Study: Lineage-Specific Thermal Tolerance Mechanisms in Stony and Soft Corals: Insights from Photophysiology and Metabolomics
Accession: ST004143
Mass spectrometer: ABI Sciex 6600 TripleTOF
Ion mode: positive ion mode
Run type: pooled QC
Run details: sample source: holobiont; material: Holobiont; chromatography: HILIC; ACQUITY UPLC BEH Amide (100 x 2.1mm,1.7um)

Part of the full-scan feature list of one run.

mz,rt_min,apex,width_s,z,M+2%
497.188,0.41,5.9e6,4,-,-
532.169,0.41,5.7e6,6,-,-
649.210,0.41,5.5e6,5,-,-
536.151,0.41,5.3e6,3,-,-
602.210,0.41,4.9e6,3,-,-
720.272,0.41,4.2e6,6,-,-
407.120,0.41,4.0e6,6,-,-
657.224,0.41,3.6e6,4,-,-
406.161,0.41,3.6e6,3,-,-
657.350,0.41,3.5e6,5,-,-
467.178,0.41,3.1e6,4,-,-
718.220,0.41,3.1e6,3,-,-
464.179,0.41,3.1e6,4,-,-
798.356,0.41,3.1e6,3,-,-
687.235,0.41,2.9e6,3,-,-
723.360,0.41,2.9e6,4,-,-
610.199,0.41,2.9e6,3,-,-
606.241,0.41,2.8e6,4,-,-
574.215,0.41,2.7e6,4,-,-
408.140,0.41,2.6e6,8,-,-
279.098,0.41,2.5e6,3,-,-
488.166,0.41,2.3e6,7,-,-
761.267,0.41,2.2e6,5,-,-
701.251,0.41,2.2e6,4,-,-
682.222,0.41,2.2e6,3,-,-
723.272,0.41,2.0e6,3,-,-
504.137,0.41,2.0e6,3,-,-
418.123,0.41,2.0e6,5,-,-
879.301,0.41,1.7e6,5,-,-
621.204,0.42,1.3e7,4,1,-
543.171,0.42,1.2e7,3,-,-
481.193,0.42,9.8e6,3,1,-
399.151,0.42,9.3e6,4,-,-
429.162,0.42,9.0e6,3,-,-
514.167,0.42,8.7e6,3,-,-
410.131,0.42,8.5e6,3,-,-
522.138,0.42,8.1e6,3,-,-
581.209,0.42,8.0e6,3,-,-
73.801,0.42,7.8e6,3,-,-
605.209,0.42,7.8e6,6,-,-
584.221,0.42,6.1e6,3,-,-
746.252,0.42,6.0e6,5,-,-
736.231,0.42,5.3e6,3,-,-
787.278,0.42,5.2e6,5,-,-
575.199,0.42,5.0e6,3,-,-
395.109,0.42,5.0e6,3,-,-
730.259,0.42,4.1e6,8,1,-
604.223,0.42,4.0e6,3,-,-
732.236,0.42,4.0e6,4,-,-
429.102,0.42,3.7e6,3,-,-
282.072,0.42,3.6e6,3,-,-
483.209,0.42,3.5e6,5,-,-
631.225,0.42,3.1e6,4,-,-
591.193,0.42,3.0e6,5,-,-
739.356,0.42,2.9e6,5,-,-
486.172,0.42,2.7e6,4,-,-
575.139,0.42,2.6e6,3,-,-
500.188,0.42,2.4e6,3,-,-
453.162,0.42,2.3e6,5,-,-
579.206,0.44,1.5e7,3,-,-
522.219,0.44,1.5e7,3,-,-
676.246,0.44,1.3e7,5,1,-
540.194,0.44,9.9e6,3,-,-
493.158,0.44,8.2e6,7,-,-
559.143,0.44,6.6e6,3,-,-
477.198,0.44,6.5e6,5,-,-
543.230,0.44,5.7e6,4,1,-
86.476,0.44,5.3e6,3,-,-
773.258,0.44,4.9e6,3,-,-
477.163,0.44,4.7e6,3,-,-
894.326,0.44,4.6e6,4,-,-
561.182,0.44,4.4e6,4,-,-
529.166,0.44,3.9e6,3,-,-
744.273,0.44,3.8e6,4,-,-
88.033,0.44,3.3e6,3,-,-
523.244,0.44,3.2e6,3,-,-
492.208,0.44,2.9e6,3,-,-
614.214,0.44,1.9e6,7,-,-
686.237,0.44,1.8e6,5,-,-
740.239,0.44,1.8e6,5,-,-
494.178,0.45,7.7e6,3,-,-
619.225,0.45,6.9e6,4,-,-
480.161,0.45,5.1e6,3,-,-
652.323,0.45,5.0e6,3,-,-
1026.395,0.45,4.7e6,3,-,-
650.307,0.45,4.2e6,3,-,-
748.306,0.45,3.9e6,4,1,-
228.087,0.45,3.6e6,3,-,-
716.242,0.45,2.8e6,3,-,-
496.281,0.45,2.7e6,7,-,-
590.164,0.45,2.6e6,5,-,-
74.359,0.45,2.5e6,3,-,-
180.029,0.45,2.0e6,3,-,-
71.024,0.45,1.7e6,3,-,-
648.214,0.46,1.0e7,3,-,-
525.147,0.46,9.9e6,3,-,-
436.135,0.46,5.5e6,3,-,-
529.214,0.46,5.4e6,5,-,-
426.151,0.46,5.4e6,7,-,-
769.276,0.46,4.2e6,3,-,-
